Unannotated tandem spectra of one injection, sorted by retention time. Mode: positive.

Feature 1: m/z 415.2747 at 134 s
{"mzs": [295.1950, 355.2163, 415.2743],
 "intensities": [100, 20, 17]}

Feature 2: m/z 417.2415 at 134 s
{"mzs": [417.2412, 297.1992, 399.3231, 357.2217, 296.1973, 295.1951, 382.3224, 399.2961, 353.3281, 279.2192, 357.2541, 381.3268, 59.0619, 400.3223, 356.2262, 376.2049, 339.2701, 354.3333],
 "intensities": [100, 37, 18, 15, 15, 12, 7, 5, 4, 4, 4, 3, 3, 3, 3, 3, 2, 2]}

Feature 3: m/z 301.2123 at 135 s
{"mzs": [301.2105, 271.2824, 283.2820, 255.2861, 265.2718, 284.2736, 62.0627],
 "intensities": [100, 15, 14, 5, 2, 1, 1]}

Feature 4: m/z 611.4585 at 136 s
{"mzs": [551.4334, 295.1938, 611.4615, 355.2177],
 "intensities": [100, 83, 18, 5]}

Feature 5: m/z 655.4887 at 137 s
{"mzs": [301.2105, 655.4839, 377.2667, 595.4995, 535.4581, 279.2132, 399.2449, 595.3986, 595.5417, 553.4656, 535.3210, 301.2953, 339.2449],
 "intensities": [100, 94, 74, 47, 35, 11, 11, 5, 5, 4, 4, 3, 3]}

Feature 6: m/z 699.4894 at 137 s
{"mzs": [699.4835, 369.2098, 443.2444, 640.3719, 516.3707, 639.4395, 425.2320],
 "intensities": [100, 43, 20, 2, 2, 2, 1]}

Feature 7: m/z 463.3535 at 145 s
{"mzs": [403.2127, 59.0624, 428.3107],
 "intensities": [100, 7, 7]}

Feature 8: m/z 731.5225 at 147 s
{"mzs": [731.5190, 427.2819, 327.2266, 449.2641, 377.2440, 671.4905, 401.2626, 671.4523, 713.4385],
 "intensities": [100, 60, 58, 7, 6, 5, 4, 3, 3]}

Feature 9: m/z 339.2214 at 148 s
{"mzs": [321.2098, 59.0625, 307.2607, 256.1300, 321.2840],
 "intensities": [100, 5, 4, 3, 3]}

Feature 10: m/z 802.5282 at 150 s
{"mzs": [802.5261, 520.2690, 741.4759, 459.2179],
 "intensities": [100, 62, 29, 29]}

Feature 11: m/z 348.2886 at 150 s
{"mzs": [313.2736, 348.2889, 331.2842, 239.2370, 257.2469, 57.0720, 71.0868, 95.0856],
 "intensities": [100, 50, 46, 27, 8, 4, 4, 4]}

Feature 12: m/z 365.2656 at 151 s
{"mzs": [365.2676, 305.2329, 348.3374, 330.3382, 320.2998, 330.3212, 255.2898, 306.2434, 329.3351, 282.1517, 149.0242, 237.2793, 323.2406, 307.2128, 205.0835, 59.0611, 348.3065, 347.2523],
 "intensities": [100, 45, 18, 10, 7, 7, 6, 5, 5, 4, 4, 4, 4, 3, 3, 3, 3, 2]}

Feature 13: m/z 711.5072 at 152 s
{"mzs": [651.4865, 711.5084, 429.2545, 295.1939, 321.2113, 369.2275],
 "intensities": [100, 16, 11, 10, 5, 3]}

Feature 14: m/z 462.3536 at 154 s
{"mzs": [427.3174, 445.1294, 427.2969, 421.3069, 285.2451, 341.0238, 379.2133, 421.1892, 453.8375, 427.3461, 445.2363, 445.2978, 299.2496, 445.3213, 429.0882, 421.1660, 403.2012, 381.2955],
 "intensities": [100, 92, 85, 71, 49, 49, 48, 34, 32, 26, 23, 23, 19, 18, 17, 17, 17, 16]}

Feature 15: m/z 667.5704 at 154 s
{"mzs": [337.2922, 667.5664, 552.5114],
 "intensities": [100, 25, 6]}

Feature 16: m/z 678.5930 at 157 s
{"mzs": [331.2848, 313.2736, 348.3108, 239.2371, 678.5914],
 "intensities": [100, 81, 43, 12, 4]}

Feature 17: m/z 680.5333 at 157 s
{"mzs": [332.2892, 515.3981, 350.2585, 314.2758, 331.2821, 313.2751, 333.2912, 349.3167, 315.2797, 350.3159, 348.3139, 663.4557, 680.5341, 515.8943, 239.2379, 565.4971, 495.3973, 184.0740],
 "intensities": [100, 78, 73, 73, 73, 58, 54, 53, 41, 34, 34, 17, 17, 13, 12, 11, 11, 9]}

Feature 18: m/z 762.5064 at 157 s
{"mzs": [762.5023, 432.2258, 577.5162, 295.1933, 700.5068, 702.5024, 369.2320, 607.4577, 702.5269, 431.2548, 430.2518, 626.4693, 608.4682],
 "intensities": [100, 44, 19, 12, 4, 4, 3, 2, 2, 2, 2, 1, 1]}

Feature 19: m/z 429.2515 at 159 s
{"mzs": [429.2484, 295.1955, 369.2273],
 "intensities": [100, 83, 13]}

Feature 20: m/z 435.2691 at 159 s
{"mzs": [353.2684, 375.2525, 104.9941, 417.3349, 418.3425, 301.2126, 400.3200, 393.2600, 239.1474, 382.3247, 399.3093, 352.1950],
 "intensities": [100, 25, 11, 10, 8, 8, 7, 4, 4, 4, 3, 3]}

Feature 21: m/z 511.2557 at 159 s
{"mzs": [451.2344, 511.2588, 377.1989, 104.1086, 494.4132, 59.0617, 213.0075, 184.0741, 461.4127, 125.0017, 325.2171, 293.1942],
 "intensities": [100, 65, 26, 12, 7, 6, 6, 6, 5, 4, 3, 3]}

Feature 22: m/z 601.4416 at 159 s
{"mzs": [601.4421, 592.9203, 133.0861, 416.2565, 593.4257, 89.0591, 177.1093, 415.2512, 221.1387, 480.8035, 379.2803, 59.0628, 225.2538, 467.1987, 323.2244, 584.4587, 265.1623, 541.2966],
 "intensities": [100, 12, 5, 3, 3, 3, 2, 2, 2, 2, 2, 2, 1, 1, 1, 1, 1, 1]}

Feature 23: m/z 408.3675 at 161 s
{"mzs": [391.3416, 408.3650, 195.1218, 149.0228, 391.2849, 221.1761, 250.1747, 266.1757, 362.2950, 89.0614, 251.0471, 167.0323, 133.0870, 206.1519, 279.1608, 177.1104, 178.1178, 151.0963],
 "intensities": [100, 53, 33, 32, 25, 24, 23, 9, 9, 8, 8, 5, 5, 5, 4, 4, 4, 4]}

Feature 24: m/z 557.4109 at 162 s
{"mzs": [548.8979, 428.2608, 133.0847, 379.2780, 177.1170, 549.4030, 89.0603, 540.4210, 313.3116, 372.2314, 372.2404, 539.3431, 522.3362, 499.2839, 436.7955, 221.1390, 371.2104, 371.2254],
 "intensities": [100, 67, 58, 52, 51, 50, 40, 36, 36, 23, 23, 22, 22, 22, 20, 20, 14, 14]}

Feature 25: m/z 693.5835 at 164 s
{"mzs": [363.3070, 693.5773, 337.2909, 578.5198, 362.3020],
 "intensities": [100, 31, 29, 10, 4]}

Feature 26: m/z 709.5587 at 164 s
{"mzs": [379.2834, 353.2667, 709.5600],
 "intensities": [100, 98, 27]}

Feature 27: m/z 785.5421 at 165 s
{"mzs": [429.2972, 455.2674, 321.2115, 725.5255, 395.2494, 309.2778, 310.2833, 295.1966, 768.5594, 429.4410],
 "intensities": [100, 28, 16, 15, 10, 9, 8, 5, 5, 3]}

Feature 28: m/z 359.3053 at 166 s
{"mzs": [359.3052, 341.2979, 267.2604, 249.2484, 266.2550, 342.0997, 248.2483, 247.2431, 265.2504, 339.2946, 301.1397, 95.0842, 137.1259, 283.2594, 122.1046, 150.1340, 285.2646, 83.0855],
 "intensities": [100, 62, 32, 16, 13, 11, 9, 8, 8, 5, 5, 4, 4, 4, 4, 3, 3, 3]}

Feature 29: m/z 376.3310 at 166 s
{"mzs": [341.2964, 359.3072, 267.2600, 376.3254, 249.2492, 266.2569, 265.2541, 248.2442, 247.2440, 339.2928, 285.2685, 340.2896, 358.3073, 136.1194, 121.1008, 135.1157, 122.1037, 95.0863],
 "intensities": [100, 95, 41, 39, 16, 15, 13, 8, 7, 7, 5, 5, 5, 5, 5, 4, 4, 3]}

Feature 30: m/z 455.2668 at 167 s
{"mzs": [321.2105, 455.2686, 395.2463],
 "intensities": [100, 70, 22]}

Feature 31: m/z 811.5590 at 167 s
{"mzs": [455.2682, 811.5648, 321.2104, 395.2462, 751.5428, 659.4908, 677.5047],
 "intensities": [100, 97, 38, 28, 21, 15, 3]}

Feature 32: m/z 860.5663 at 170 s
{"mzs": [860.5619, 799.5182, 504.2748, 443.2232, 682.4199, 511.2703],
 "intensities": [100, 46, 11, 7, 3, 1]}

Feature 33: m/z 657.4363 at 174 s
{"mzs": [301.1409, 657.4421, 379.2805],
 "intensities": [100, 54, 38]}

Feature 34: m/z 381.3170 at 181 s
{"mzs": [363.3045, 102.1287, 321.2155, 103.1311, 251.1855, 195.1231, 157.0996, 237.1636, 211.1478, 227.1378, 133.0900, 281.2230, 199.1451, 349.2641, 171.1105, 252.0475, 209.1327, 239.1740],
 "intensities": [100, 88, 46, 34, 23, 16, 14, 14, 13, 12, 11, 11, 10, 9, 9, 9, 8, 6]}

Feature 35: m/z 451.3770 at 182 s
{"mzs": [434.3377, 342.2886, 416.3217, 433.3357, 341.2829, 131.0847, 133.1027, 145.1017, 121.1011, 174.1332, 161.1353, 146.1072, 117.0675, 81.0716, 392.2957, 135.1166, 59.0633, 176.1509],
 "intensities": [100, 34, 16, 7, 7, 6, 5, 5, 4, 4, 4, 4, 4, 4, 3, 3, 3, 3]}

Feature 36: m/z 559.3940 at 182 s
{"mzs": [559.3963, 59.0639, 412.3131, 542.3041, 292.1641, 339.2814, 524.4050, 291.1660, 403.2094, 525.8926, 499.2953, 426.3300, 404.3331, 301.1428, 286.1336, 542.1661, 542.3929, 133.0821],
 "intensities": [100, 11, 3, 2, 2, 1, 1, 1, 1, 1, 1, 1, 1, 1, 1, 1, 1, 1]}

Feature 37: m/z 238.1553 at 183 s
{"mzs": [238.1531, 221.1483, 196.1476, 84.0814, 196.1105, 155.1196, 137.0351, 221.1664, 227.1928, 179.0896, 144.0751, 137.1137, 222.8044, 222.9139, 196.9091, 193.1561, 88.1091, 137.0716],
 "intensities": [100, 41, 33, 24, 23, 20, 20, 13, 12, 8, 7, 7, 7, 7, 6, 6, 6, 5]}

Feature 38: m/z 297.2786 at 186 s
{"mzs": [150.0252, 149.0228, 280.1627, 206.0888, 297.2802, 205.0852, 121.0272, 122.0301],
 "intensities": [100, 99, 34, 21, 15, 8, 5, 3]}

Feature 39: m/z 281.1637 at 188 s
{"mzs": [151.0283, 149.0228, 150.0267, 281.1631, 207.0929, 206.0900, 122.0300, 205.0829, 121.0281],
 "intensities": [100, 60, 57, 22, 15, 6, 4, 4, 4]}

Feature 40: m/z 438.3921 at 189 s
{"mzs": [385.3485, 367.3384, 378.1308, 239.1528, 421.3467, 403.3529, 421.3622, 403.3680, 397.2988, 420.3605, 421.2759, 421.2563, 371.3043, 199.1391, 403.2319, 338.2009, 420.3749, 402.3471],
 "intensities": [100, 39, 17, 16, 15, 14, 12, 12, 11, 10, 9, 7, 6, 6, 5, 5, 5, 5]}

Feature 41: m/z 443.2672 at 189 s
{"mzs": [323.2262, 443.2684, 309.2113, 383.2513, 425.3738, 256.2635, 123.1174],
 "intensities": [100, 46, 42, 26, 25, 8, 3]}

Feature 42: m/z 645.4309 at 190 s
{"mzs": [301.1414, 367.2834, 585.4109],
 "intensities": [100, 19, 3]}

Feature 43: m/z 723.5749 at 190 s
{"mzs": [379.2838, 367.2833, 682.4947, 622.4952, 439.3942, 386.3512, 663.4296, 338.2014, 663.4975, 664.4718, 438.3974],
 "intensities": [100, 62, 20, 7, 6, 6, 5, 4, 4, 4, 3]}

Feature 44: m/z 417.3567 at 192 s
{"mzs": [399.3269, 400.3508, 381.3229, 273.2214, 382.3489, 353.3120, 255.2070, 400.3135, 329.2431, 139.1251, 161.1313, 336.3268, 334.1890, 121.0935, 71.0876, 159.1247, 355.3532, 353.3281],
 "intensities": [100, 63, 49, 47, 27, 24, 21, 17, 15, 14, 14, 13, 10, 10, 9, 9, 9, 9]}

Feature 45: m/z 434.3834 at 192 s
{"mzs": [417.3593, 399.3265, 434.3825, 167.0874, 381.3148, 149.0855, 381.3014, 393.2762, 273.2537, 374.3014, 353.3037],
 "intensities": [100, 62, 27, 7, 7, 5, 4, 4, 3, 3, 3]}

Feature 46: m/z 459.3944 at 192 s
{"mzs": [59.0630, 301.1447, 399.2908, 425.3691, 339.2143, 418.2878, 410.3329, 256.2645, 397.2810, 376.1800, 339.2939, 442.3799, 418.1796, 406.3699, 403.2235, 400.3434, 399.3359, 399.2372],
 "intensities": [100, 58, 50, 42, 38, 34, 34, 33, 33, 32, 31, 26, 25, 25, 25, 25, 25, 25]}

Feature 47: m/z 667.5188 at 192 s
{"mzs": [667.5190, 323.2249, 309.2104, 607.4968, 383.2489, 552.5070, 323.3147, 649.5099, 607.3778],
 "intensities": [100, 20, 20, 20, 4, 4, 1, 1, 1]}

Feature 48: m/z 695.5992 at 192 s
{"mzs": [351.3085, 695.6025, 580.5392, 350.3039],
 "intensities": [100, 39, 13, 5]}

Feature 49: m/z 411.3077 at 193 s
{"mzs": [411.3067, 351.3059, 329.2420],
 "intensities": [100, 95, 14]}

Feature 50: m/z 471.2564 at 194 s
{"mzs": [471.2554, 413.2629, 436.3827, 454.3446, 418.3762, 411.3249, 113.0583, 59.0627, 436.3252, 454.2183, 454.3777, 323.2285, 301.1422, 310.2628, 367.2797, 441.2571, 411.2018, 411.3564],
 "intensities": [100, 10, 6, 3, 3, 3, 2, 2, 2, 2, 2, 2, 2, 2, 1, 1, 1, 1]}

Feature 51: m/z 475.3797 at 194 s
{"mzs": [475.3811, 415.2726, 363.1788, 419.2450, 307.1124, 251.0483, 355.2478, 440.3347, 59.0626, 457.3304, 281.2106, 434.2202, 419.2205, 393.3008, 415.2243, 418.2458, 355.2834, 355.2151],
 "intensities": [100, 31, 20, 17, 9, 8, 7, 7, 6, 6, 4, 4, 4, 3, 3, 2, 2, 2]}

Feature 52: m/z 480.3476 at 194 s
{"mzs": [480.3451, 439.3200, 308.3322, 338.1949, 462.3315, 326.3465, 167.9932, 420.2073, 463.3929, 462.2432, 379.2329, 339.2889, 439.2789, 437.3286, 420.2503, 439.2344, 420.2390, 406.2809],
 "intensities": [100, 25, 18, 16, 11, 11, 7, 6, 5, 4, 3, 3, 3, 2, 2, 2, 2, 1]}

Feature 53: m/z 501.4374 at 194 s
{"mzs": [323.2250, 381.1837, 441.2877, 59.0630, 383.2503, 441.3472, 309.2146, 465.2368, 381.2693, 441.2330, 441.1979, 381.2869, 443.2562, 466.4037, 111.0903, 405.2305, 484.3619, 483.2180],
 "intensities": [100, 85, 59, 34, 26, 25, 24, 23, 22, 21, 20, 20, 17, 15, 14, 14, 12, 9]}

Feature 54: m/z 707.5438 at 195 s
{"mzs": [707.5339, 647.5320, 647.4572, 663.4462, 363.3160, 429.2373, 647.4326, 339.2933, 391.3403, 690.4416, 393.2858, 337.2801, 429.3179, 184.0773, 429.2893, 689.4859, 423.2773, 647.4940],
 "intensities": [100, 25, 22, 20, 11, 9, 9, 8, 7, 6, 5, 4, 4, 4, 4, 4, 4, 4]}

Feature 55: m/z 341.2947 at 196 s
{"mzs": [341.2925, 323.2282, 301.1401, 165.0702, 59.0619, 152.0604, 309.2791, 183.0719, 229.0423, 198.1312, 167.0894, 215.0281, 133.0987, 324.2834, 81.0712, 323.3281, 109.0981, 324.2936],
 "intensities": [100, 18, 6, 4, 3, 3, 2, 2, 2, 2, 1, 1, 1, 1, 1, 1, 1, 1]}

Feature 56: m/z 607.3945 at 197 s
{"mzs": [301.1380, 607.3988, 329.2443, 323.2220, 563.2504, 589.4960, 400.3152, 547.2354, 400.3451, 323.3208],
 "intensities": [100, 100, 65, 19, 12, 10, 6, 5, 4, 4]}

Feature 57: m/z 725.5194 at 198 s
{"mzs": [725.5206, 335.1264, 413.2675, 717.0042, 391.2851, 392.2858, 665.5543, 177.1104, 717.5101, 133.0860, 665.5267, 221.1397, 393.2961, 409.2981, 339.2968, 149.0222, 408.3188, 89.0597],
 "intensities": [100, 23, 13, 7, 4, 4, 3, 2, 2, 2, 2, 2, 1, 1, 1, 1, 1, 1]}

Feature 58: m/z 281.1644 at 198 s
{"mzs": [151.0283, 150.0260, 149.0217, 281.1652, 207.0908, 206.0885, 205.0862, 121.0277, 123.0326],
 "intensities": [100, 80, 60, 25, 17, 7, 5, 4, 4]}

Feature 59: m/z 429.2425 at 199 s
{"mzs": [429.2428, 59.0630, 394.3746, 412.3408, 369.2320],
 "intensities": [100, 75, 5, 4, 3]}

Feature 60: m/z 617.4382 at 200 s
{"mzs": [301.1397, 617.4418, 339.2860],
 "intensities": [100, 36, 23]}

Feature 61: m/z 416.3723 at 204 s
{"mzs": [416.3690, 399.3374, 381.3290, 175.0128, 399.2583, 129.0530, 356.2650, 111.0432, 88.1123, 363.2979, 348.3232, 371.3134, 367.3221, 399.2841, 353.3282, 324.3218, 356.2398, 363.3364],
 "intensities": [100, 80, 48, 8, 8, 8, 7, 6, 6, 6, 5, 4, 4, 4, 3, 3, 3, 3]}

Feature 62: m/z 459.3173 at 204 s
{"mzs": [301.1440, 88.1123, 399.2539, 69.0464, 59.0616, 399.3260, 89.1168, 442.3573, 399.3003, 392.3400, 424.3107, 391.2775, 424.3858, 424.3268, 410.3386, 410.3725, 197.0755, 400.3359],
 "intensities": [100, 89, 58, 39, 30, 24, 23, 22, 14, 14, 12, 9, 9, 6, 6, 6, 6, 6]}

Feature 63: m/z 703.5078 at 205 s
{"mzs": [703.5067, 184.0789, 695.0010, 313.1544, 686.4538, 643.2880, 695.4905, 425.3180, 643.2292, 641.2261, 177.1158, 133.0868, 643.3474, 313.2248, 694.9653, 643.1540, 643.4214, 641.8410],
 "intensities": [100, 5, 3, 3, 2, 2, 2, 2, 2, 2, 1, 1, 1, 1, 1, 1, 1, 1]}

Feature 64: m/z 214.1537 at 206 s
{"mzs": [197.1276, 214.1544, 113.0331, 127.0868, 155.0781, 85.0414, 154.9706, 172.1135, 69.9637, 172.1317, 113.9521, 197.0909, 102.0881, 172.9863, 101.1058, 197.1579, 84.0818],
 "intensities": [100, 68, 40, 36, 35, 19, 7, 6, 6, 6, 5, 5, 4, 3, 3, 3, 3]}

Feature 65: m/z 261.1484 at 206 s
{"mzs": [98.9754, 201.0253, 141.0065, 99.9792, 226.1825, 201.0633, 159.0266, 158.9930, 261.1491, 160.0365, 139.9980, 201.0784, 160.0000, 159.0070, 140.0105, 244.1838, 202.1275, 174.1194],
 "intensities": [100, 48, 45, 45, 41, 27, 20, 20, 17, 14, 13, 12, 10, 10, 10, 8, 8, 7]}

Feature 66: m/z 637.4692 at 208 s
{"mzs": [637.4667, 628.9539, 629.4571, 133.0856, 177.1116, 89.0598, 221.1375, 341.3393, 635.4341, 385.3674, 577.2455, 620.4532, 397.2505, 353.2156, 265.1671, 359.3699, 342.3444, 502.8116],
 "intensities": [100, 14, 5, 5, 4, 3, 2, 2, 1, 1, 1, 1, 1, 1, 1, 1, 1, 1]}

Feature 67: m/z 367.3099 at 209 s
{"mzs": [367.3089, 88.1123, 89.1152, 322.3107, 280.1028, 89.0711],
 "intensities": [100, 70, 26, 5, 3, 2]}

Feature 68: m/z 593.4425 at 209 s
{"mzs": [593.4420, 584.9294, 585.4328, 133.0864, 177.1100, 89.0610, 353.2187, 221.1353, 199.1265, 576.4163, 533.3021, 385.3835, 341.3340, 161.1206, 117.0931, 458.7854, 175.0901, 265.1754],
 "intensities": [100, 20, 8, 8, 5, 5, 2, 2, 2, 2, 2, 1, 1, 1, 1, 1, 1, 1]}

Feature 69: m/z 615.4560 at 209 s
{"mzs": [615.4545, 606.9377, 133.0861, 607.4424, 177.1109, 89.0602, 385.3743, 221.1377, 598.4252, 341.3421, 353.2128, 480.8100, 309.1857, 591.3712, 608.3664, 199.1258, 480.7917, 243.1507],
 "intensities": [100, 14, 4, 4, 4, 3, 2, 2, 2, 1, 1, 1, 1, 1, 1, 1, 1, 1]}

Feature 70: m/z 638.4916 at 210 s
{"mzs": [279.1585, 523.4631, 205.0844, 523.4899, 629.9647, 301.1404, 149.0228, 177.1092, 296.1920, 578.3546, 133.0855, 620.5191, 621.4842, 629.9509, 577.2146, 163.0759, 359.3642, 629.4315],
 "intensities": [100, 42, 31, 23, 23, 18, 16, 12, 12, 12, 12, 11, 10, 9, 7, 6, 5, 5]}

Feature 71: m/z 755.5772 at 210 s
{"mzs": [413.2656, 755.5809, 365.3014],
 "intensities": [100, 27, 20]}

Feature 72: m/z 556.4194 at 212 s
{"mzs": [371.2272, 539.4063, 269.1009, 251.0940, 223.0962, 521.3910, 225.1127, 133.0883, 177.1140, 477.4018, 89.0610, 521.3687, 167.0306, 538.3959, 507.3819, 477.3724, 287.1070, 59.0638],
 "intensities": [100, 71, 52, 50, 31, 25, 23, 21, 19, 15, 14, 11, 8, 7, 7, 6, 6, 6]}

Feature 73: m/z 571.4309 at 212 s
{"mzs": [571.4278, 562.9158, 133.0861, 563.4180, 177.1121, 89.0605, 413.2632, 554.3985, 385.3714, 341.3419, 221.1387, 428.2609, 199.1254, 436.7711, 353.2156, 265.1659, 309.1899, 397.2509],
 "intensities": [100, 23, 6, 5, 4, 4, 3, 2, 2, 2, 2, 1, 1, 1, 1, 1, 1, 1]}

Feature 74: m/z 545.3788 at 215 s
{"mzs": [545.3811, 528.4046, 59.0640, 485.1363, 406.3470],
 "intensities": [100, 2, 1, 1, 1]}

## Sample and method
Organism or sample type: Mus musculus
Method: QTOF positive mode
Material: macrophages
Treatment: palmitate + oleate
Genotype: RAGE knockout
Dataset: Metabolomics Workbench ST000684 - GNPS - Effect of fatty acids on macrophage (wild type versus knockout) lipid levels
